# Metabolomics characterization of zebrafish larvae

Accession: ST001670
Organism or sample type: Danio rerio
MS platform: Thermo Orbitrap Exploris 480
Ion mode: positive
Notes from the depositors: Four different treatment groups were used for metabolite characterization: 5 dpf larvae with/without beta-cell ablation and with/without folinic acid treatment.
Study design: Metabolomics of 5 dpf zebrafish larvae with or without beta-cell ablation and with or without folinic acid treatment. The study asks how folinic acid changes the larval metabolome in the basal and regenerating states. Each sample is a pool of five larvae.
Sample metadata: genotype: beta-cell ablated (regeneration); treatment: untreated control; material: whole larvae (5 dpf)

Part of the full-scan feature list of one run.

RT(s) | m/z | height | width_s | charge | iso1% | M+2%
425 | 156.042 | 1.9e6 | 5 | 1 | 6 | -
425 | 140.068 | 1.9e6 | 6 | - | - | -
425 | 136.076 | 1.8e6 | 3 | - | - | -
425 | 195.065 | 1.4e6 | 6 | 1 | 15 | -
425 | 144.102 | 1.1e6 | 7 | 1 | 13 | -
427 | 840.189 | 1.0e6 | 4 | - | - | -
428 | 182.081 | 2.0e8 | 6 | 1 | 10 | -
428 | 165.055 | 2.6e7 | 6 | 1 | 10 | 1
428 | 179.005 | 6.9e6 | 5 | 1 | 5 | -
428 | 136.076 | 3.5e6 | 5 | 1 | 11 | -
428 | 147.044 | 3.0e6 | 6 | 1 | 10 | -
428 | 261.145 | 2.0e6 | 5 | 1 | 13 | -
428 | 123.044 | 1.5e6 | 6 | 1 | 8 | -
428 | 150.077 | 1.2e6 | 4 | - | - | -
428 | 262.165 | 1.1e6 | 4 | - | - | -
428 | 198.097 | 1.0e6 | 4 | - | - | -
428 | 119.049 | 8.8e5 | 6 | 1 | 12 | -
428 | 384.129 | 8.4e5 | 7 | 1 | 22 | -
429 | 124.100 | 6.6e6 | 2 | - | - | -
429 | 307.096 | 2.9e6 | 5 | 1 | 11 | 8
429 | 72.081 | 1.9e6 | 2 | - | - | -
429 | 148.097 | 9.0e5 | 6 | - | - | -
429 | 557.126 | 8.1e5 | 4 | - | - | -
429 | 160.097 | 1.5e6 | 5 | 1 | 9 | -
430 | 126.022 | 2.5e7 | 5 | 1 | 2 | 5
430 | 251.037 | 2.4e6 | 4 | - | - | -
430 | 143.048 | 1.0e6 | 5 | - | - | -
431 | 239.106 | 1.9e6 | 7 | - | - | -
431 | 243.101 | 1.3e6 | 4 | 1 | 10 | 5
431 | 104.071 | 1.3e6 | 2 | - | - | -
431 | 796.172 | 1.1e6 | 5 | - | - | -
431 | 204.123 | 6.1e7 | 5 | 1 | 10 | 1
432 | 124.100 | 2.0e7 | 5 | - | - | -
432 | 72.081 | 6.1e6 | 5 | 1 | 5 | -
432 | 77.091 | 3.4e6 | 6 | - | - | -
432 | 123.097 | 1.7e6 | 6 | - | - | -
432 | 199.044 | 7.9e5 | 5 | - | - | -
433 | 177.062 | 8.7e6 | 5 | 1 | 4 | -
433 | 104.071 | 4.9e6 | 5 | 1 | 4 | -
433 | 365.133 | 3.2e6 | 4 | - | - | -
434 | 160.133 | 4.0e6 | 7 | 1 | 9 | -
434 | 261.145 | 3.3e6 | 3 | 1 | 11 | -
434 | 441.234 | 1.5e6 | 4 | 1 | 21 | -
434 | 165.051 | 9.9e5 | 7 | - | - | -
434 | 679.345 | 8.8e5 | 3 | - | - | -
434 | 288.142 | 8.7e5 | 3 | - | - | -
435 | 348.070 | 6.4e6 | 4 | 1 | 11 | 2
435 | 116.071 | 5.1e7 | 5 | 1 | 5 | -
435 | 122.084 | 5.1e6 | 5 | - | - | -
435 | 396.147 | 4.8e6 | 4 | - | - | -
435 | 363.089 | 4.3e6 | 4 | - | - | -
435 | 608.089 | 4.3e6 | 4 | 1 | 19 | 5
435 | 70.065 | 1.3e6 | 3 | 1 | 7 | -
436 | 248.149 | 1.7e6 | 5 | 1 | 10 | -
436 | 229.155 | 1.6e6 | 5 | 1 | 13 | -
436 | 204.087 | 1.4e6 | 3 | 1 | 7 | -
436 | 454.238 | 1.2e6 | 3 | - | - | -
436 | 395.144 | 1.1e6 | 4 | - | - | -
436 | 214.163 | 7.9e5 | 5 | - | - | -
437 | 205.101 | 3.3e6 | 5 | 1 | 9 | 5
437 | 247.129 | 1.9e6 | 7 | 1 | 12 | -
437 | 336.067 | 1.4e6 | 4 | - | - | -
437 | 261.091 | 9.0e5 | 4 | - | - | -
438 | 290.135 | 2.2e6 | 5 | 1 | 12 | -
438 | 304.162 | 1.3e6 | 3 | - | - | -
438 | 102.055 | 1.2e6 | 2 | - | - | -
439 | 154.074 | 9.3e7 | 3 | - | - | -
439 | 148.060 | 6.5e7 | 3 | 1 | 6 | 1
439 | 321.116 | 6.3e7 | 4 | 1 | 1 | 4
439 | 320.112 | 1.1e7 | 4 | - | - | -
439 | 308.091 | 1.0e7 | 4 | 1 | 11 | 5
439 | 130.050 | 6.0e6 | 3 | 1 | 7 | -
439 | 319.109 | 2.2e6 | 4 | - | - | -
439 | 241.155 | 1.9e6 | 5 | 1 | 13 | -
439 | 404.145 | 4.4e6 | 4 | 1 | 22 | 3
439 | 532.152 | 3.7e6 | 4 | 1 | 5 | 5
439 | 84.044 | 2.6e6 | 5 | 1 | 4 | -
439 | 89.055 | 2.4e6 | 6 | - | - | -
439 | 359.096 | 1.3e6 | 5 | 1 | 12 | -
440 | 153.071 | 8.4e6 | 6 | - | - | -
440 | 136.064 | 6.5e6 | 6 | - | - | -
440 | 107.065 | 2.2e6 | 6 | - | - | -
440 | 102.055 | 2.1e6 | 5 | - | - | -
440 | 365.110 | 1.5e6 | 5 | - | - | -
440 | 152.068 | 1.2e6 | 6 | - | - | -
441 | 423.079 | 1.3e7 | 5 | 1 | 10 | 2
441 | 634.115 | 1.4e6 | 5 | 1 | 22 | -
442 | 212.043 | 1.6e8 | 7 | 1 | 4 | 1
442 | 213.040 | 1.6e6 | 7 | - | - | -
442 | 132.077 | 1.6e6 | 7 | - | - | -
442 | 114.066 | 1.5e6 | 13 | - | - | -
443 | 515.186 | 1.9e7 | 4 | 1 | 6 | 3
443 | 322.077 | 4.4e6 | 6 | 1 | 13 | -
443 | 514.182 | 3.7e6 | 4 | - | - | -
443 | 726.222 | 1.7e6 | 4 | 1 | 13 | -
444 | 304.150 | 3.4e8 | 5 | 1 | 1 | 2
444 | 303.146 | 6.3e7 | 4 | - | - | -
444 | 302.143 | 1.4e7 | 5 | - | - | -
444 | 428.037 | 6.5e6 | 8 | 1 | 11 | 2
444 | 607.292 | 4.7e6 | 3 | - | - | -
444 | 301.140 | 2.9e6 | 5 | - | - | -
444 | 606.289 | 1.9e6 | 3 | - | - | -
444 | 326.132 | 1.6e6 | 5 | - | - | -
444 | 286.139 | 1.4e6 | 5 | - | - | -
444 | 268.128 | 1.2e6 | 4 | - | - | -
444 | 200.120 | 1.1e6 | 5 | - | - | -
444 | 405.010 | 8.9e5 | 10 | 1 | 11 | -
445 | 134.045 | 6.6e6 | 4 | 1 | 4 | -
445 | 104.071 | 2.7e6 | 7 | 1 | 5 | -
445 | 233.113 | 1.8e6 | 4 | 1 | 10 | -
445 | 219.116 | 8.7e5 | 7 | - | - | -
445 | 443.055 | 8.1e5 | 8 | - | - | -
446 | 162.076 | 5.9e6 | 3 | 1 | 7 | -
446 | 229.118 | 2.1e6 | 5 | - | - | -
446 | 256.082 | 1.9e6 | 5 | 1 | 11 | -
446 | 192.097 | 1.9e6 | 4 | - | - | -
446 | 336.080 | 1.6e6 | 4 | - | - | -
446 | 259.156 | 1.4e6 | 4 | - | - | -
446 | 285.085 | 1.1e6 | 5 | - | - | -
446 | 487.128 | 1.1e6 | 4 | - | - | -
446 | 319.100 | 9.6e5 | 4 | - | - | -
446 | 289.144 | 8.6e5 | 4 | - | - | -
446 | 263.087 | 8.3e5 | 4 | - | - | -
446 | 257.141 | 1.7e7 | 4 | - | - | -
446 | 692.166 | 5.9e6 | 4 | - | - | -
446 | 269.073 | 5.0e6 | 4 | - | - | -
446 | 664.117 | 4.9e6 | 4 | 1 | 26 | 6
446 | 256.137 | 3.0e6 | 4 | - | - | -
446 | 691.164 | 2.5e6 | 5 | - | - | -
446 | 259.129 | 1.6e6 | 5 | 1 | 23 | -
446 | 235.092 | 9.8e5 | 4 | - | - | -
446 | 772.132 | 9.6e5 | 4 | - | - | -
446 | 276.119 | 9.1e5 | 4 | 1 | 8 | -
447 | 303.155 | 3.8e6 | 3 | - | - | -
447 | 243.026 | 1.5e6 | 5 | 1 | 7 | -
447 | 219.098 | 1.3e6 | 5 | 1 | 9 | -
448 | 219.134 | 2.7e6 | 5 | 1 | 11 | -
448 | 261.037 | 1.1e6 | 5 | 1 | 8 | -
448 | 242.122 | 1.0e6 | 4 | - | - | -
448 | 204.134 | 1.9e7 | 8 | 1 | 9 | 1
448 | 110.027 | 4.3e6 | 4 | - | - | -
448 | 161.092 | 1.7e6 | 4 | 1 | 6 | -
448 | 627.950 | 1.0e6 | 5 | 1 | 23 | 17
448 | 176.128 | 8.8e5 | 5 | 1 | 11 | -
449 | 508.003 | 2.0e7 | 5 | 1 | 11 | 3
449 | 94.062 | 5.4e6 | 2 | - | - | -
449 | 277.097 | 4.0e6 | 4 | 1 | 9 | 6
449 | 203.139 | 3.1e6 | 5 | - | - | -
449 | 523.022 | 1.9e6 | 5 | - | - | -
449 | 362.156 | 1.8e6 | 5 | 1 | 14 | -
449 | 215.139 | 1.4e6 | 5 | 1 | 11 | -
449 | 132.066 | 1.1e6 | 5 | - | - | -
449 | 225.016 | 1.1e6 | 5 | 1 | 7 | -
449 | 146.081 | 9.6e5 | 3 | 1 | 6 | -
450 | 165.051 | 2.9e6 | 13 | 1 | 10 | 15
450 | 529.972 | 2.5e6 | 5 | 1 | 27 | 16
450 | 205.082 | 2.1e6 | 4 | 1 | 8 | -
450 | 638.206 | 2.0e6 | 4 | - | - | -
450 | 570.999 | 1.3e6 | 5 | 1 | 25 | 18
450 | 613.159 | 6.9e6 | 4 | 1 | 26 | 11
450 | 639.209 | 4.8e6 | 4 | 1 | 6 | 10
450 | 626.184 | 1.8e6 | 4 | 1 | 16 | 9
450 | 273.048 | 1.2e6 | 7 | 1 | 8 | -
452 | 90.055 | 1.1e7 | 7 | 1 | 4 | 1
452 | 94.062 | 1.1e7 | 5 | - | - | -
452 | 277.139 | 1.8e6 | 5 | 1 | 15 | -
452 | 155.081 | 1.2e6 | 5 | 1 | 8 | -
452 | 132.077 | 8.4e7 | 6 | 1 | 4 | -
452 | 133.074 | 9.2e5 | 6 | 1 | 5 | -
453 | 162.112 | 7.2e7 | 6 | 1 | 8 | 1
453 | 175.108 | 7.4e6 | 6 | 1 | 9 | 1
453 | 169.106 | 6.2e6 | 4 | - | - | -
453 | 263.146 | 5.5e6 | 4 | 1 | 9 | -
453 | 484.976 | 2.0e6 | 5 | 1 | 13 | 3
453 | 888.147 | 1.8e6 | 5 | - | - | -
453 | 887.993 | 1.4e6 | 5 | - | - | -
453 | 887.916 | 1.2e6 | 4 | - | - | -
453 | 888.301 | 1.1e6 | 5 | - | - | -
453 | 140.002 | 8.4e5 | 13 | 1 | 5 | -
453 | 888.378 | 7.9e5 | 5 | - | - | -
454 | 888.070 | 1.3e6 | 6 | - | - | -
454 | 181.028 | 1.1e6 | 13 | 1 | 7 | -
454 | 502.003 | 1.0e6 | 5 | 1 | 13 | 4
454 | 888.224 | 1.7e6 | 5 | - | - | -
455 | 483.992 | 1.1e6 | 5 | 1 | 12 | -
456 | 289.139 | 2.1e7 | 5 | 1 | 14 | 2
456 | 120.066 | 6.3e6 | 2 | - | - | -
456 | 76.039 | 1.2e6 | 2 | - | - | -
456 | 245.113 | 7.5e7 | 5 | 1 | 11 | 1
456 | 142.026 | 4.3e6 | 7 | 1 | 3 | -
456 | 86.060 | 9.1e5 | 2 | 1 | 10 | -
458 | 104.071 | 2.1e7 | 3 | 1 | 4 | -
458 | 120.066 | 1.1e7 | 5 | 1 | 4 | 1
458 | 147.076 | 4.6e6 | 4 | - | - | -
458 | 86.060 | 2.5e6 | 4 | 1 | 4 | -
458 | 523.998 | 1.3e6 | 6 | 1 | 12 | 4
458 | 125.076 | 8.5e5 | 7 | - | - | -
459 | 258.110 | 1.0e8 | 5 | 1 | 9 | 1
459 | 76.039 | 3.9e6 | 5 | 1 | 3 | -
459 | 130.050 | 3.1e6 | 2 | - | - | -
459 | 229.155 | 2.9e6 | 5 | 1 | 12 | -
459 | 280.092 | 9.3e5 | 5 | 1 | 8 | -
459 | 102.055 | 9.2e5 | 8 | 1 | 7 | -
459 | 191.103 | 9.1e5 | 5 | 1 | 9 | -
460 | 184.125 | 8.9e6 | 5 | - | - | -
460 | 182.110 | 2.9e6 | 4 | - | - | -
460 | 87.044 | 2.6e6 | 5 | 1 | 4 | -
460 | 84.044 | 1.3e6 | 3 | - | - | -
460 | 166.053 | 1.2e6 | 8 | 1 | 6 | 6
460 | 183.122 | 1.0e6 | 5 | - | - | -
460 | 441.111 | 8.4e5 | 4 | 1 | 18 | 11
461 | 118.086 | 1.0e6 | 7 | 1 | 7 | -
462 | 190.144 | 4.8e6 | 13 | 1 | 9 | -
462 | 334.118 | 2.3e6 | 5 | 1 | 12 | 4
462 | 76.039 | 1.5e6 | 5 | - | - | -
462 | 147.076 | 9.6e7 | 6 | 1 | 6 | 1
462 | 130.050 | 2.3e7 | 6 | 1 | 6 | 1
462 | 154.087 | 8.5e6 | 7 | - | - | -
462 | 241.155 | 2.9e6 | 6 | 1 | 12 | -
462 | 427.095 | 1.7e6 | 5 | 1 | 16 | 7
462 | 136.064 | 1.4e6 | 5 | - | - | -
462 | 101.071 | 1.0e6 | 4 | 1 | 6 | -
462 | 169.058 | 7.9e5 | 5 | - | - | -
463 | 184.073 | 6.1e7 | 7 | 1 | 5 | 1
463 | 216.063 | 5.1e6 | 5 | 1 | 5 | 1
463 | 367.139 | 2.3e6 | 5 | 1 | 10 | 3
463 | 106.050 | 1.7e6 | 2 | - | - | -
463 | 405.209 | 1.0e6 | 5 | 1 | 16 | -
464 | 146.118 | 1.1e7 | 5 | 1 | 0 | -
464 | 147.121 | 7.8e5 | 5 | 1 | 5 | -
465 | 446.138 | 1.3e6 | 6 | 1 | 27 | 3
466 | 106.050 | 1.0e7 | 3 | 1 | 3 | 1
466 | 257.154 | 1.6e6 | 5 | - | - | -
467 | 133.061 | 5.7e6 | 7 | 1 | 4 | -
467 | 176.103 | 3.7e6 | 6 | 1 | 7 | 1
467 | 261.108 | 1.4e6 | 5 | 1 | 12 | -
467 | 159.076 | 1.3e6 | 5 | 1 | 7 | -
467 | 147.022 | 1.1e6 | 10 | - | - | -
468 | 160.133 | 1.1e7 | 5 | 1 | 8 | -
468 | 278.112 | 1.3e6 | 6 | - | - | -
471 | 159.088 | 1.3e6 | 6 | 1 | 6 | -
471 | 118.086 | 9.7e5 | 16 | - | - | -
471 | 98.071 | 1.3e6 | 3 | - | - | -
473 | 147.022 | 2.0e6 | 13 | 1 | 5 | 5
475 | 229.118 | 9.6e5 | 6 | 1 | 10 | -
475 | 360.150 | 9.5e5 | 5 | 1 | 13 | -
475 | 98.071 | 8.7e5 | 3 | - | - | -
478 | 110.071 | 8.6e5 | 7 | - | - | -
479 | 156.077 | 2.2e7 | 26 | 1 | 6 | -
479 | 276.155 | 1.4e6 | 6 | 1 | 11 | -
479 | 372.190 | 1.0e6 | 6 | - | - | -
482 | 288.203 | 2.1e6 | 6 | 1 | 14 | 1
482 | 290.146 | 1.3e6 | 6 | 1 | 9 | 2
482 | 262.140 | 2.0e6 | 6 | 1 | 11 | 1
488 | 104.107 | 3.1e7 | 8 | 1 | 5 | -
492 | 98.071 | 2.5e6 | 3 | - | - | -
492 | 247.111 | 4.2e6 | 7 | - | - | -
493 | 223.075 | 7.6e6 | 8 | 1 | 7 | 5
494 | 200.120 | 8.4e6 | 7 | - | - | -
494 | 199.117 | 9.6e5 | 7 | - | - | -
497 | 274.187 | 1.3e6 | 6 | 1 | 10 | -
504 | 120.102 | 3.2e6 | 4 | - | - | -
509 | 120.102 | 6.2e6 | 12 | 1 | 5 | -
509 | 102.091 | 1.2e6 | 9 | 1 | 5 | -
512 | 124.087 | 9.0e5 | 4 | - | - | -
514 | 244.214 | 6.2e6 | 9 | - | - | -
514 | 243.211 | 1.3e6 | 9 | - | - | -
519 | 122.081 | 6.8e6 | 7 | 1 | 0 | -
525 | 139.132 | 1.1e7 | 9 | - | - | -
525 | 138.129 | 1.3e6 | 9 | - | - | -
542 | 122.925 | 9.0e5 | 2 | - | - | -
544 | 98.071 | 3.6e6 | 6 | 1 | 4 | -
545 | 138.938 | 7.8e6 | 3 | - | - | -
545 | 212.852 | 1.4e6 | 20 | - | - | -
546 | 122.925 | 5.8e6 | 3 | - | - | -
546 | 94.930 | 4.0e6 | 6 | - | - | -
547 | 109.917 | 1.0e6 | 4 | - | - | -
547 | 136.940 | 7.2e7 | 3 | 1 | 2 | 15
548 | 234.917 | 1.4e8 | 9 | 1 | 5 | 23
548 | 332.894 | 1.2e8 | 8 | - | - | -
548 | 136.940 | 9.2e7 | 9 | 1 | 2 | 11
548 | 334.892 | 3.6e7 | 8 | 1 | 6 | -
548 | 318.879 | 2.0e7 | 9 | 1 | 5 | 30
548 | 220.902 | 1.2e7 | 10 | 1 | 4 | 22
548 | 122.925 | 7.1e6 | 7 | - | - | -
548 | 514.833 | 6.1e6 | 8 | 1 | 12 | -
548 | 416.856 | 5.4e6 | 9 | - | - | -
548 | 316.920 | 3.6e6 | 15 | 1 | 8 | 25
548 | 614.809 | 3.1e6 | 8 | 1 | 11 | -
548 | 529.852 | 3.1e6 | 8 | - | - | -
548 | 290.884 | 3.1e6 | 16 | 1 | 5 | 27
548 | 710.787 | 2.2e6 | 7 | 1 | 17 | 50
548 | 238.913 | 2.0e6 | 13 | 1 | 5 | -
548 | 418.854 | 1.9e6 | 9 | 1 | 12 | 16
548 | 414.897 | 1.8e6 | 8 | - | - | -
548 | 304.863 | 1.6e6 | 9 | - | - | -
548 | 629.828 | 1.6e6 | 7 | - | - | -
548 | 512.874 | 1.2e6 | 10 | - | - | -
548 | 124.923 | 1.1e6 | 11 | - | - | -
548 | 666.760 | 1.1e6 | 8 | 1 | 21 | 50
548 | 470.807 | 1.0e6 | 10 | 1 | 9 | -
548 | 728.800 | 9.3e5 | 7 | - | - | -
548 | 123.920 | 8.7e5 | 10 | - | - | -
548 | 613.813 | 8.4e5 | 7 | - | - | -
548 | 180.966 | 8.2e5 | 22 | - | - | -
548 | 598.794 | 8.0e5 | 8 | - | - | -
549 | 824.778 | 2.2e6 | 7 | 1 | 17 | 30
549 | 808.763 | 1.3e6 | 8 | - | - | -
549 | 810.762 | 8.9e5 | 7 | 1 | 21 | -
551 | 430.871 | 3.4e7 | 8 | 1 | 9 | 37
551 | 528.848 | 3.0e7 | 8 | - | - | -
551 | 626.825 | 2.5e7 | 7 | 1 | 12 | 45
551 | 530.847 | 1.3e7 | 8 | 1 | 9 | 19
551 | 333.898 | 8.9e6 | 8 | - | - | -
551 | 724.802 | 6.4e6 | 7 | 1 | 18 | 58
551 | 612.810 | 6.2e6 | 8 | - | - | -
551 | 336.890 | 4.0e6 | 8 | 1 | 6 | -
551 | 822.779 | 3.3e6 | 7 | - | - | -
551 | 516.831 | 2.7e6 | 8 | - | - | -
551 | 630.824 | 2.7e6 | 5 | - | - | -
551 | 119.925 | 2.6e6 | 11 | - | - | -
551 | 372.829 | 2.2e6 | 16 | 1 | 7 | -
551 | 434.867 | 1.9e6 | 8 | - | - | -
551 | 237.919 | 1.6e6 | 9 | - | - | -
551 | 610.852 | 9.2e5 | 8 | 1 | 28 | -
551 | 616.809 | 8.2e5 | 8 | - | - | -
551 | 332.868 | 8.2e5 | 9 | - | - | -
553 | 138.938 | 9.6e6 | 7 | - | - | -
555 | 98.071 | 7.9e6 | 3 | - | - | -
555 | 124.087 | 3.0e6 | 9 | - | - | -
557 | 176.875 | 1.3e7 | 19 | - | - | -
557 | 178.873 | 2.7e6 | 19 | - | - | -
557 | 94.930 | 3.1e6 | 9 | - | - | -
557 | 119.925 | 1.1e6 | 4 | - | - | -
559 | 138.938 | 3.4e6 | 5 | - | - | -
563 | 302.905 | 8.3e5 | 5 | 1 | 5 | 24
564 | 218.943 | 6.4e6 | 6 | 1 | 4 | 15
564 | 160.901 | 2.2e6 | 5 | 1 | 1 | 15
564 | 398.923 | 9.5e5 | 4 | 1 | 7 | 20
565 | 120.966 | 2.0e6 | 3 | - | - | -
565 | 300.946 | 4.0e6 | 6 | 1 | 7 | 14
565 | 98.071 | 3.3e6 | 14 | - | - | -
565 | 286.931 | 9.0e5 | 5 | 1 | 6 | 15
566 | 382.950 | 1.9e6 | 5 | 1 | 8 | 13
566 | 144.927 | 1.6e6 | 3 | - | - | -
566 | 464.953 | 1.1e6 | 6 | 1 | 12 | 15
567 | 104.992 | 1.7e7 | 3 | - | - | -
567 | 202.969 | 8.5e6 | 10 | 1 | 5 | 8
569 | 104.992 | 2.3e7 | 3 | - | - | -
570 | 128.953 | 1.5e6 | 7 | - | - | -
570 | 124.087 | 1.3e6 | 8 | - | - | -
571 | 268.998 | 3.2e7 | 7 | 1 | 7 | 1
571 | 284.972 | 1.2e7 | 10 | 1 | 6 | 7
571 | 351.002 | 9.0e6 | 7 | 1 | 9 | 2
571 | 433.005 | 6.1e6 | 7 | 1 | 12 | 3
571 | 366.975 | 4.4e6 | 10 | 1 | 10 | 6
571 | 515.008 | 3.7e6 | 6 | 1 | 13 | 3
571 | 448.979 | 2.9e6 | 8 | 1 | 10 | 8
571 | 226.988 | 2.6e6 | 9 | 1 | 5 | 4
571 | 292.960 | 2.6e6 | 8 | 1 | 6 | 2
571 | 336.986 | 1.7e6 | 7 | 1 | 8 | -
571 | 597.011 | 1.7e6 | 5 | 1 | 15 | 5
571 | 530.982 | 1.6e6 | 8 | 1 | 16 | -
571 | 418.989 | 1.5e6 | 7 | 1 | 10 | -
571 | 374.963 | 1.5e6 | 8 | 1 | 7 | -
571 | 500.992 | 1.2e6 | 7 | 1 | 15 | 3
571 | 308.934 | 1.2e6 | 12 | 1 | 6 | -
571 | 456.966 | 8.4e5 | 7 | 1 | 12 | -
571 | 679.014 | 8.4e5 | 5 | 1 | 14 | -
571 | 538.969 | 7.9e5 | 6 | 1 | 12 | -
572 | 186.995 | 3.1e7 | 8 | 1 | 5 | 1
572 | 254.983 | 5.8e6 | 7 | 1 | 5 | 1
572 | 270.957 | 2.2e6 | 11 | 1 | 7 | 8
572 | 172.980 | 2.1e6 | 8 | - | - | -
572 | 120.966 | 1.6e6 | 10 | - | - | -
572 | 90.977 | 1.3e6 | 11 | - | - | -
572 | 242.962 | 1.2e6 | 12 | 1 | 5 | 7
572 | 352.960 | 8.9e5 | 11 | - | - | -
573 | 98.071 | 3.6e6 | 3 | - | - | -
576 | 124.087 | 8.9e5 | 13 | - | - | -
580 | 98.071 | 2.1e6 | 61 | - | - | -
589 | 156.077 | 8.7e5 | 16 | - | - | -
595 | 156.077 | 8.9e5 | 27 | - | - | -
620 | 357.250 | 1.2e6 | 11 | 1 | 19 | 2
629 | 85.076 | 9.1e5 | 15 | - | - | -
637 | 118.086 | 1.0e6 | 8 | - | - | -
637 | 130.086 | 9.4e5 | 4 | 1 | 7 | -
637 | 77.091 | 9.2e5 | 3 | - | - | -
638 | 147.113 | 6.8e6 | 10 | 1 | 7 | -
638 | 155.127 | 4.6e6 | 9 | - | - | -
638 | 203.150 | 1.9e6 | 8 | 1 | 8 | 1
638 | 189.160 | 1.7e6 | 8 | 1 | 10 | 1
638 | 177.123 | 1.2e6 | 11 | 1 | 7 | -
638 | 156.077 | 1.2e6 | 18 | 1 | 6 | -
640 | 118.086 | 1.1e6 | 5 | - | - | -
644 | 118.086 | 1.2e6 | 4 | - | - | -
646 | 175.119 | 7.9e6 | 12 | 1 | 6 | -
646 | 185.127 | 1.8e6 | 12 | - | - | -
646 | 189.135 | 9.1e5 | 10 | 1 | 9 | -
648 | 95.115 | 1.3e6 | 65 | - | - | -
